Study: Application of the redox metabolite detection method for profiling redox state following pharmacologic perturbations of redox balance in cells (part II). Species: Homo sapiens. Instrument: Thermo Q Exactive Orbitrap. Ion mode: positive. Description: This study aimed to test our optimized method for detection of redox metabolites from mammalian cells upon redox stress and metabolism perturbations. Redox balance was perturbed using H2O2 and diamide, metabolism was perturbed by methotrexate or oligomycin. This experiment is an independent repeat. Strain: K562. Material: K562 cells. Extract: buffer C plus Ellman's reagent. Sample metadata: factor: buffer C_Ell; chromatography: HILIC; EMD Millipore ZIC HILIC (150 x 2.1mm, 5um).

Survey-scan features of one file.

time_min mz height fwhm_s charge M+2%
6.59 205.082 1.3e6 13 1 -
6.62 228.098 2.6e6 13 1 -
6.66 227.086 5.7e6 15 1 -
6.70 148.097 1.9e6 15 1 -
6.70 157.061 1.5e6 11 1 -
6.70 191.103 1.1e6 15 1 -
6.73 104.071 2.0e6 15 1 -
6.84 130.159 1.4e6 22 - -
6.84 182.048 1.3e6 15 - -
6.88 118.086 4.2e7 9 1 -
6.88 170.092 6.5e6 11 - -
6.88 187.108 1.1e6 22 1 -
6.91 124.100 1.9e6 13 - -
6.95 72.081 7.6e6 9 1 -
7.02 299.118 1.2e6 15 - -
7.09 156.102 1.4e6 13 1 -
7.17 116.074 2.7e6 17 - -
7.17 203.139 2.3e6 15 1 -
7.20 116.071 5.4e8 9 1 -
7.20 122.084 1.0e7 11 - -
7.20 138.052 3.6e6 13 - -
7.24 70.065 1.0e7 13 1 -
7.24 160.034 1.1e6 15 1 -
7.24 116.104 1.1e6 11 - -
7.28 241.154 2.3e6 17 1 -
7.28 117.068 2.0e6 15 1 -
7.28 158.092 1.1e6 15 - -
7.28 327.158 1.0e6 19 1 -
7.31 124.087 3.1e6 113 - -
7.31 116.075 2.0e6 15 1 7
7.31 189.123 1.3e6 15 1 -
7.31 575.129 1.2e6 17 1 13
7.38 170.092 3.7e7 15 1 -
7.38 117.074 8.3e6 9 - -
7.38 130.159 1.7e6 41 - -
7.38 343.233 1.6e6 17 1 -
7.38 350.977 1.1e6 17 1 13
7.42 182.081 5.8e7 15 1 -
7.42 165.055 1.5e7 15 1 -
7.42 136.076 1.1e7 15 1 -
7.42 123.044 4.7e6 15 1 -
7.42 147.044 2.7e6 15 1 -
7.42 119.049 2.6e6 13 1 -
7.42 188.101 1.1e6 15 - -
7.46 192.108 3.3e6 13 - -
7.46 204.063 2.4e6 15 1 -
7.46 206.102 1.9e6 13 1 -
7.49 229.154 2.0e6 15 1 -
7.49 146.081 1.9e6 9 1 -
7.67 162.105 1.0e6 11 - -
7.71 162.112 1.5e8 13 1 1
7.71 160.133 8.4e6 15 1 -
7.74 146.118 2.1e7 13 1 -
7.78 144.102 1.8e6 15 1 -
7.85 197.090 2.8e6 15 - -
7.85 385.128 1.3e6 13 1 -
7.85 810.132 1.2e6 15 1 10
7.89 203.053 2.4e7 15 1 1
7.89 175.108 9.9e6 13 1 -
7.89 234.077 3.7e6 20 1 -
7.89 198.089 2.9e6 11 1 -
7.89 124.087 2.1e6 95 - -
7.89 213.123 1.4e6 15 1 -
7.89 232.043 1.3e6 43 - -
7.93 180.087 1.7e6 17 1 -
7.93 214.032 1.2e6 24 - -
7.93 202.082 1.1e6 13 1 -
7.96 173.092 2.6e6 15 1 -
7.96 148.097 1.0e6 15 - -
8.00 166.053 5.9e6 13 1 4
8.00 188.035 2.0e6 13 1 -
8.14 168.077 1.6e6 11 1 -
8.14 247.078 1.3e6 15 1 -
8.18 344.090 1.0e6 11 1 -
8.22 205.068 1.6e7 22 1 1
8.22 247.057 1.3e6 13 1 -
8.22 203.103 1.0e6 19 1 -
8.32 319.005 7.9e7 17 1 9
8.32 340.987 1.3e7 21 1 8
8.32 637.002 8.2e6 13 1 19
8.32 300.994 3.8e6 17 1 8
8.32 658.985 1.4e6 17 1 21
8.32 323.012 1.2e6 15 - -
8.32 356.961 1.0e6 19 1 15
8.39 247.140 3.7e6 13 1 -
8.39 148.097 1.2e6 15 - -
8.39 680.966 1.0e6 19 1 18
8.43 229.118 6.7e6 34 - -
8.43 237.108 1.7e6 11 1 -
8.43 130.159 1.6e6 73 - -
8.43 228.144 1.2e6 11 - -
8.43 322.106 1.1e6 11 1 -
8.43 146.081 1.0e6 17 - -
8.47 183.086 5.7e6 11 1 -
8.47 194.102 5.1e6 30 - -
8.47 276.195 3.5e6 80 1 -
8.47 104.071 2.1e6 19 - -
8.47 205.118 1.5e6 13 1 -
8.47 338.341 1.5e6 15 1 -
8.47 401.214 1.4e6 19 1 -
8.47 253.103 1.3e6 15 - -
8.47 165.076 1.3e6 11 - -
8.47 364.063 1.2e6 11 - -
8.47 314.084 1.2e6 15 - -
8.47 127.039 1.0e6 6 - -
8.47 129.055 9.7e5 11 - -
8.50 192.050 1.0e7 13 1 -
8.50 174.040 9.5e6 13 1 -
8.50 210.061 6.0e6 11 1 -
8.50 85.028 3.2e6 9 - -
8.50 149.023 2.6e6 13 1 -
8.50 239.139 2.0e6 17 1 -
8.50 225.071 1.8e6 15 - -
8.50 146.045 1.1e6 13 - -
8.54 198.097 5.4e7 9 1 1
8.54 180.087 1.8e7 9 1 -
8.54 145.049 5.9e6 9 1 -
8.54 162.076 3.8e6 11 1 -
8.54 711.069 3.6e6 11 1 107
8.54 274.092 3.3e6 11 1 -
8.54 132.076 3.2e6 9 - -
8.54 715.063 3.1e6 13 1 58
8.54 127.039 2.9e6 6 - -
8.54 226.128 2.8e6 13 1 -
8.54 163.060 2.6e6 11 - -
8.54 338.050 2.6e6 13 - -
8.54 340.047 2.0e6 13 - -
8.54 190.034 1.9e6 13 1 -
8.54 709.072 1.7e6 11 - -
8.54 208.045 1.4e6 11 - -
8.54 336.053 1.3e6 13 - -
8.54 97.028 1.3e6 11 - -
8.54 196.073 1.3e6 19 - -
8.54 446.053 1.2e6 13 - -
8.54 444.056 1.2e6 13 - -
8.54 144.065 1.1e6 13 - -
8.54 285.046 1.0e6 13 - -
8.57 212.095 5.4e7 15 1 5
8.57 184.073 4.2e6 11 - -
8.57 176.092 2.7e6 21 1 -
8.57 114.055 2.7e6 15 - -
8.57 202.068 2.2e6 11 1 -
8.57 375.198 2.0e6 11 - -
8.57 204.044 1.4e6 21 - -
8.61 203.052 8.4e7 11 1 1
8.61 120.065 7.9e7 9 1 -
8.61 102.055 1.0e7 9 1 -
8.61 232.042 7.6e6 13 1 -
8.61 383.115 6.2e6 9 1 -
8.61 74.060 6.1e6 9 - -
8.61 244.079 2.5e6 11 - -
8.61 263.073 1.9e6 17 - -
8.61 391.101 1.9e6 9 - -
8.61 219.134 1.8e6 9 - -
8.61 214.032 1.6e6 15 - -
8.61 310.113 1.5e6 13 - -
8.61 125.076 1.5e6 11 - -
8.61 332.095 1.3e6 11 - -
8.61 230.027 1.2e6 19 - -
8.61 219.026 1.0e6 6 - -
8.64 156.077 4.5e7 11 1 -
8.64 441.162 7.7e6 11 1 -
8.64 234.077 3.1e6 9 - -
8.64 110.071 3.0e6 11 - -
8.64 165.088 1.6e6 9 - -
8.64 251.123 1.1e6 13 - -
8.68 258.110 2.9e8 19 1 1
8.68 280.091 1.1e7 13 1 -
8.68 104.107 1.6e6 15 - -
8.72 90.055 3.7e7 9 - -
8.72 114.066 8.5e6 9 1 -
8.72 132.085 2.1e6 11 - -
8.72 950.931 1.3e6 11 - -
8.75 389.179 1.6e7 11 1 2
8.75 515.213 3.4e6 11 - -
8.75 666.131 1.4e6 17 1 -
8.79 133.080 6.5e7 15 1 1
8.79 263.146 4.6e7 13 1 -
8.79 133.074 1.5e7 15 1 -
8.79 132.071 1.4e7 13 - -
8.79 132.081 6.6e6 13 - -
8.79 115.050 2.1e6 15 - -
8.79 264.143 1.1e6 11 - -
8.82 132.072 9.9e6 15 - -
8.82 134.081 5.4e6 17 1 -
8.82 132.083 4.3e6 13 - -
8.82 132.117 3.0e6 13 - -
8.82 132.060 1.9e6 11 - -
8.82 132.034 1.9e6 9 - -
8.82 343.164 1.5e6 19 - -
8.82 91.058 1.3e6 17 - -
8.86 132.082 9.8e6 19 - -
8.90 86.060 4.1e6 15 - -
8.90 132.087 1.5e6 13 - -
8.90 950.821 1.3e6 9 - -
8.93 132.067 7.7e7 9 1 1
8.93 129.066 2.6e7 13 1 -
8.93 110.071 5.3e6 9 - -
8.93 309.129 1.3e6 13 - -
8.97 156.077 8.1e7 15 1 -
